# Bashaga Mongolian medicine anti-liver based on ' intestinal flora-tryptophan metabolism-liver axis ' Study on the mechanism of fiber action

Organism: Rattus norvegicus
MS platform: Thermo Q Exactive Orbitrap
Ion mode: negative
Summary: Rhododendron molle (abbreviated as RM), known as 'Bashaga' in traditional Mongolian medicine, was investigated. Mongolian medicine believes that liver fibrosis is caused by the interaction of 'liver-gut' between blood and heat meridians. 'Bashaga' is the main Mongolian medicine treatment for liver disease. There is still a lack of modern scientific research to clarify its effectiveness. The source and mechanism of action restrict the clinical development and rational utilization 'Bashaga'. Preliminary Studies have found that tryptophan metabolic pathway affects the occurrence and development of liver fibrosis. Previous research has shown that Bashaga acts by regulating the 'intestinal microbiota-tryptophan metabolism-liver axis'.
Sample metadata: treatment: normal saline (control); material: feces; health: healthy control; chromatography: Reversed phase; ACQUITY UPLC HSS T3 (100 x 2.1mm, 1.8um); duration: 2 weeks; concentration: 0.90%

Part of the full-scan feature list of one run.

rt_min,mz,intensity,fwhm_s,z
2.54,218.0666,1.3e5,13,-
2.54,240.0989,1.3e5,13,-
2.54,495.1688,1.3e5,8,-
2.54,173.0924,1.2e5,15,-
2.54,275.0787,1.1e5,8,-
2.54,340.1514,1.1e5,11,-
2.54,235.0280,1.1e5,11,-
2.54,210.0880,1.1e5,8,-
2.54,244.0826,1.1e5,17,-
2.54,194.0816,1.0e5,8,-
2.54,515.1260,9.7e4,11,-
2.54,265.0390,9.6e4,23,-
2.54,346.1620,8.4e4,17,-
2.54,321.0758,8.3e4,13,-
2.54,267.0548,8.3e4,19,-
2.54,319.0969,8.2e4,11,-
2.54,313.1408,8.1e4,13,-
2.54,274.1410,8.0e4,15,-
2.54,231.0984,7.8e4,13,-
2.54,529.1405,7.5e4,11,-
2.54,283.1300,7.2e4,15,-
2.54,208.0609,7.2e4,17,-
2.54,256.0828,7.0e4,34,-
2.54,130.0499,7.0e4,11,-
2.54,382.1175,6.8e4,11,-
2.54,201.0875,6.7e4,8,-
2.54,261.0620,6.4e4,21,-
2.54,373.1729,6.3e4,13,-
2.54,175.0240,6.2e4,15,-
2.54,210.0768,6.1e4,30,-
2.54,333.0762,6.1e4,19,-
2.54,276.0550,6.1e4,26,-
2.54,243.1350,6.1e4,17,-
2.54,199.0718,5.9e4,13,-
2.54,283.0497,5.8e4,11,-
2.54,314.1360,5.8e4,13,-
2.54,233.0665,5.7e4,13,-
2.54,318.1671,5.4e4,17,-
2.54,304.1041,5.2e4,13,-
2.54,334.0605,4.9e4,19,-
2.54,301.1519,4.6e4,19,-
2.54,331.1151,4.5e4,15,-
2.54,140.0343,4.5e4,30,-
2.54,336.0761,4.3e4,17,-
2.54,344.1464,4.2e4,11,-
2.54,197.0563,4.0e4,13,-
2.58,379.1071,4.1e5,11,1
2.58,275.0234,4.0e5,8,-
2.58,264.9686,2.7e5,8,-
2.58,276.0180,2.6e5,11,-
2.58,108.0443,2.5e5,13,-
2.58,277.0865,2.4e5,11,-
2.58,281.9713,2.1e5,11,-
2.58,364.1258,1.9e5,8,-
2.58,215.1033,1.9e5,11,-
2.58,174.0764,1.7e5,13,-
2.58,417.0975,1.7e5,11,-
2.58,363.1416,1.5e5,11,-
2.58,214.0717,1.5e5,19,-
2.58,291.9958,1.4e5,17,-
2.58,278.0341,1.3e5,15,-
2.58,279.0547,1.2e5,28,-
2.58,205.0713,1.2e5,13,-
2.58,285.1094,1.2e5,13,-
2.58,209.0121,1.2e5,13,-
2.58,255.1351,1.1e5,9,-
2.58,262.0934,9.6e4,17,-
2.58,136.0393,9.5e4,15,-
2.58,353.1721,9.4e4,9,-
2.58,257.0780,9.3e4,15,-
2.58,212.0560,9.3e4,30,-
2.58,196.0246,9.1e4,9,-
2.58,249.0979,9.0e4,13,-
2.58,239.0595,9.0e4,11,-
2.58,306.0657,8.7e4,17,-
2.58,415.1723,8.4e4,17,-
2.58,267.0990,8.1e4,9,-
2.58,263.0233,8.0e4,17,-
2.58,295.0497,7.9e4,17,-
2.58,293.0341,7.3e4,11,-
2.58,185.0450,7.3e4,19,-
2.58,234.0441,7.2e4,13,-
2.58,209.0487,7.1e4,15,-
2.58,197.0927,7.0e4,9,-
2.58,247.0823,6.9e4,15,-
2.58,258.0621,6.7e4,19,-
2.58,478.1812,6.4e4,8,-
2.58,292.0500,6.4e4,23,-
2.58,276.1091,6.2e4,21,-
2.58,289.1044,6.0e4,11,-
2.58,294.0657,5.9e4,11,-
2.58,315.1201,5.9e4,15,-
2.58,281.1144,5.8e4,32,-
2.58,218.0125,5.6e4,21,-
2.58,205.0172,5.2e4,11,-
2.58,299.0888,5.1e4,9,-
2.58,260.0237,5.0e4,21,-
2.58,277.0389,4.7e4,32,-
2.58,282.1097,4.6e4,15,-
2.58,309.1096,4.5e4,15,-
2.58,313.1045,4.4e4,21,-
2.61,186.0765,3.8e5,11,-
2.61,262.0393,2.3e5,11,-
2.61,273.1095,2.1e5,13,-
2.61,220.0282,2.1e5,13,-
2.61,264.0551,1.5e5,11,-
2.61,255.0987,1.3e5,15,-
2.61,316.1515,1.2e5,17,-
2.61,321.1556,9.8e4,19,-
2.61,298.0605,9.3e4,9,-
2.61,237.0438,8.1e4,23,-
2.61,191.0918,7.7e4,13,-
2.61,237.0879,7.4e4,11,-
2.61,328.0522,6.9e4,21,-
2.61,339.0765,6.7e4,11,-
2.61,270.0621,5.8e4,13,-
2.61,326.1360,5.7e4,17,-
2.61,288.0730,4.2e4,15,-
2.61,157.0497,4.0e4,11,-
2.61,322.0602,3.9e4,19,-
2.65,287.0887,3.8e5,11,-
2.65,184.0609,3.8e5,13,-
2.65,233.0124,3.1e5,9,-
2.65,215.1398,2.1e5,9,-
2.65,242.0670,1.3e5,21,-
2.65,211.0720,1.2e5,15,-
2.65,235.1185,1.2e5,11,-
2.65,344.1830,1.1e5,15,-
2.65,221.0488,9.4e4,23,-
2.65,286.0028,8.8e4,11,-
2.65,317.1357,7.6e4,23,-
2.65,387.1414,7.5e4,13,-
2.65,229.0351,7.5e4,15,-
2.65,125.0345,6.7e4,13,-
2.65,323.1712,6.0e4,9,-
2.65,248.1140,5.8e4,9,-
2.65,201.0400,5.7e4,23,-
2.65,239.0672,5.6e4,11,-
2.65,320.0897,5.5e4,8,-
2.65,267.1352,4.5e4,19,-
2.65,217.8536,2.8e4,26,-
2.69,147.0653,4.4e5,15,-
2.69,246.0986,2.3e5,11,-
2.69,357.0796,1.3e5,9,-
2.69,230.1032,9.8e4,13,-
2.69,171.0656,9.5e4,15,-
2.69,243.0510,8.2e4,17,-
2.69,228.0511,8.1e4,19,-
2.69,293.1147,7.7e4,11,-
2.69,244.1192,7.3e4,36,-
2.69,277.1194,7.2e4,9,-
2.69,329.1357,7.2e4,17,-
2.69,219.0872,6.4e4,13,-
2.69,229.1192,4.4e4,11,-
2.72,230.9599,4.2e5,6,-
2.72,215.0017,2.4e5,8,-
2.72,258.0984,2.4e5,11,-
2.72,188.0922,2.2e5,15,-
2.72,164.0709,2.0e5,8,-
2.72,752.2726,1.9e5,8,1
2.72,334.1412,1.8e5,8,-
2.72,217.1191,1.8e5,11,-
2.72,213.9572,1.5e5,8,-
2.72,178.0503,1.4e5,11,-
2.72,284.0600,1.4e5,6,-
2.72,271.0938,1.3e5,13,-
2.72,295.0859,1.3e5,13,-
2.72,289.0503,1.1e5,15,-
2.72,226.0719,1.1e5,23,-
2.72,310.0022,1.1e5,8,-
2.72,275.9575,1.1e5,6,-
2.72,225.0878,6.8e4,38,-
2.72,353.1363,6.7e4,11,-
2.72,249.9343,6.2e4,11,-
2.72,223.0645,5.7e4,11,-
2.72,347.1463,5.6e4,23,-
2.72,259.0283,5.1e4,9,-
2.72,143.0340,5.1e4,32,-
2.72,401.1028,4.7e4,9,-
2.72,182.0816,4.6e4,19,-
2.72,279.1352,3.9e4,13,-
2.72,349.1871,3.8e4,19,-
2.72,322.1410,3.2e4,15,-
2.76,305.1608,3.9e5,17,1
2.76,162.0189,3.6e5,11,-
2.76,281.0992,3.2e5,9,-
2.76,269.1146,2.2e5,13,-
2.76,231.1348,2.1e5,11,-
2.76,173.0448,1.9e5,19,-
2.76,244.1303,1.8e5,11,-
2.76,258.1461,1.7e5,13,-
2.76,161.0811,1.5e5,13,-
2.76,299.1250,1.3e5,13,-
2.76,307.1764,1.3e5,11,-
2.76,251.0598,1.2e5,21,-
2.76,213.0877,9.3e4,11,-
2.76,158.0815,9.0e4,19,-
2.76,286.0928,7.8e4,17,-
2.76,229.0828,6.6e4,27,-
2.76,272.0233,6.0e4,9,-
2.76,270.0987,5.9e4,30,-
2.76,217.0714,5.8e4,17,-
2.76,297.1094,5.7e4,28,-
2.76,183.0292,4.7e4,9,-
2.79,231.0873,3.8e5,15,1
2.79,189.0763,3.7e5,11,-
2.79,187.1082,3.6e5,11,-
2.79,233.1029,3.2e5,15,-
2.79,227.1399,2.8e5,11,-
2.79,275.1139,2.7e5,15,-
2.79,201.1240,2.1e5,11,-
2.79,253.1194,1.9e5,11,-
2.79,200.0923,1.9e5,13,-
2.79,273.1347,1.8e5,13,-
2.79,299.0808,1.3e5,13,-
2.79,277.1294,1.1e5,21,-
2.79,358.1988,9.9e4,15,-
2.79,249.0440,7.9e4,21,-
2.79,230.0127,7.7e4,13,-
2.79,317.1247,6.3e4,13,-
2.79,315.0656,5.7e4,21,-
2.79,191.0378,5.7e4,9,-
2.79,387.1889,5.6e4,19,-
2.79,369.1311,5.6e4,17,-
2.79,427.1068,5.4e4,9,-
2.79,364.1519,5.1e4,17,-
2.79,315.0846,3.9e4,11,-
2.79,122.8930,3.6e4,21,-
2.83,156.0658,4.5e5,11,-
2.83,214.1082,2.5e5,15,-
2.83,176.0346,2.1e5,21,-
2.83,368.0993,1.8e5,11,-
2.83,240.0512,1.5e5,11,-
2.83,302.1723,1.5e5,11,-
2.83,288.1568,1.3e5,23,-
2.83,187.0969,1.2e5,28,-
2.83,154.0501,1.2e5,11,-
2.83,202.1081,1.1e5,13,-
2.83,229.0174,1.0e5,13,-
2.83,273.0984,1.0e5,17,-
2.83,319.1401,9.2e4,17,-
2.83,312.1093,8.2e4,11,-
2.83,161.0464,7.5e4,11,-
2.83,272.1619,7.4e4,9,-
2.83,251.1039,7.1e4,15,-
2.83,159.0655,7.1e4,21,-
2.83,338.0887,6.9e4,17,-
2.83,214.8797,6.1e4,26,-
2.83,317.0338,5.6e4,21,-
2.83,363.0760,5.3e4,13,-
2.83,255.9921,5.2e4,19,-
2.83,261.0440,5.0e4,24,-
2.83,477.1787,4.8e4,17,-
2.83,339.1565,4.1e4,17,-
2.83,291.0547,4.1e4,13,-
2.83,118.9316,3.9e4,34,-
2.83,280.0829,3.2e4,15,-
2.83,375.0758,3.1e4,24,-
2.83,310.1409,2.8e4,17,-
2.83,302.0342,2.5e4,15,-
2.86,229.1556,3.9e5,13,-
2.86,124.0393,3.6e5,13,-
2.86,259.1300,2.7e5,11,-
2.86,311.1252,2.4e5,11,-
2.86,219.1235,2.3e5,15,-
2.86,228.0334,2.2e5,9,-
2.86,166.0502,2.1e5,9,-
2.86,293.0704,1.6e5,13,-
2.86,285.0552,1.5e5,9,-
2.86,293.1510,1.4e5,15,-
2.86,201.0223,1.3e5,11,-
2.86,221.0929,1.2e5,6,-
2.86,395.1713,1.0e5,9,1
2.86,159.0312,7.9e4,11,-
2.86,228.0876,7.7e4,21,-
2.86,269.0781,7.5e4,11,-
2.86,246.0443,7.4e4,15,-
2.86,224.0562,7.3e4,32,-
2.86,218.1111,5.4e4,17,-
2.86,292.0835,5.4e4,9,-
2.86,236.0559,5.2e4,17,-
2.86,263.1503,5.2e4,9,-
2.86,319.0497,5.1e4,28,-
2.86,290.0706,5.0e4,15,-
2.86,397.2229,4.2e4,9,-
2.86,112.9844,4.0e4,34,-
2.86,784.1486,3.7e4,11,-
2.86,295.1298,3.7e4,13,-
2.86,328.1881,3.0e4,11,-
2.90,297.0664,4.5e5,9,-
2.90,284.1143,4.0e5,9,-
2.90,263.0597,3.6e5,21,-
2.90,267.0911,3.2e5,9,-
2.90,179.0343,2.6e5,9,-
2.90,254.0672,2.1e5,9,-
2.90,216.0874,2.0e5,17,-
2.90,365.1363,1.2e5,6,-
2.90,215.0493,1.1e5,11,-
2.90,321.0653,9.9e4,21,-
2.90,210.0404,9.8e4,9,-
2.90,181.0711,9.6e4,40,-
2.90,309.1460,9.4e4,11,-
2.90,303.1563,9.1e4,15,-
2.90,243.0620,9.1e4,15,-
2.90,242.1033,8.7e4,30,-
2.90,229.0716,8.4e4,26,-
2.90,393.1202,7.8e4,13,-
2.90,256.1192,7.2e4,15,-
2.90,212.0924,6.1e4,30,-
2.90,284.1619,6.1e4,11,-
2.90,265.1195,5.2e4,32,-
2.90,310.0936,4.9e4,15,-
2.90,199.8505,4.6e4,17,-
2.90,347.1714,4.5e4,11,-
2.90,287.0597,4.3e4,17,-
2.90,163.9279,4.1e4,24,-
2.90,211.0609,4.0e4,21,-
2.90,112.0393,3.7e4,11,-
2.90,180.0296,3.7e4,15,-
2.90,224.9212,3.5e4,21,-
2.90,275.0598,3.3e4,17,-
2.90,116.9317,3.2e4,21,-
2.90,192.9283,3.1e4,15,-
2.93,145.0489,3.9e5,15,-
2.93,341.0627,3.9e5,11,-
2.93,276.0992,3.6e5,9,-
2.93,383.0921,2.7e5,13,1
2.93,263.0676,2.6e5,9,-
2.93,232.1090,2.5e5,9,-
2.93,230.9966,2.4e5,13,-
2.93,187.0606,2.4e5,23,-
2.93,175.0969,2.0e5,13,-
2.93,198.0767,1.4e5,26,-
2.93,283.0938,1.3e5,9,-
2.93,174.0223,1.1e5,6,-
2.93,322.1047,9.7e4,11,-
2.93,350.0885,9.0e4,13,-
2.93,519.1442,7.8e4,15,-
2.93,326.2087,6.3e4,9,-
2.93,225.0766,6.2e4,15,-
2.93,146.0238,6.1e4,38,-
2.93,327.1108,6.0e4,17,-
2.93,237.0614,5.2e4,15,-
2.93,335.1259,4.8e4,23,-
2.93,223.1085,4.4e4,13,-
2.93,377.9923,3.8e4,9,-
2.93,209.0662,3.6e4,21,-
2.97,203.0920,1.6e5,17,-
2.97,295.1665,1.1e5,9,-
2.97,329.0813,5.1e4,13,-
2.97,245.8947,5.0e4,24,-
3.01,264.0878,1.5e5,11,-
3.01,167.0342,1.2e5,13,-
3.01,261.1246,9.3e4,11,-
3.01,349.1416,3.7e4,13,-
3.04,226.1081,3.3e5,11,-
3.04,243.1712,2.6e5,11,-
3.04,356.0472,1.5e5,17,-
3.04,161.0811,1.4e5,13,-
3.04,227.1035,8.8e4,6,-
3.04,322.1299,6.6e4,8,-
3.04,330.0655,6.0e4,19,-
3.04,298.1296,5.5e4,15,-
3.04,389.0913,5.0e4,15,-
3.04,392.1826,4.7e4,8,-
3.04,185.0813,4.2e4,23,-
3.04,282.0983,3.6e4,21,-
3.08,333.1013,3.9e5,11,-
3.08,301.1294,3.6e5,13,-
3.08,235.0646,3.5e5,17,-
3.08,287.9607,3.4e5,8,-
3.08,291.0236,3.4e5,8,-
3.08,257.1030,3.3e5,13,-
3.08,321.1014,2.9e5,19,-
3.08,425.1029,2.8e5,11,-
3.08,289.9984,2.4e5,8,-
3.08,289.1117,2.1e5,11,-
3.08,357.2145,1.9e5,8,-
3.08,132.0444,1.9e5,8,-
3.08,194.0451,1.9e5,11,-
3.08,299.0705,1.8e5,11,-
3.08,149.0268,1.8e5,13,-
3.08,281.0702,1.8e5,8,-
3.08,279.0912,1.8e5,8,-
3.08,308.0777,1.8e5,6,-
3.08,469.0810,1.7e5,11,-
3.08,273.1246,1.7e5,8,-
3.08,461.1850,1.7e5,13,-
3.08,227.0565,1.7e5,8,-
3.08,189.1126,1.7e5,13,-
3.08,305.0702,1.7e5,28,-
3.08,409.2811,1.7e5,8,-
3.08,194.9053,1.6e5,11,-
3.08,259.0724,1.5e5,8,-
3.08,339.1115,1.4e5,8,-
3.08,665.2834,1.4e5,28,-
3.08,216.0331,1.3e5,11,-
3.08,315.0907,1.3e5,28,-
3.08,277.0753,1.2e5,15,-
3.08,332.0781,1.1e5,15,-
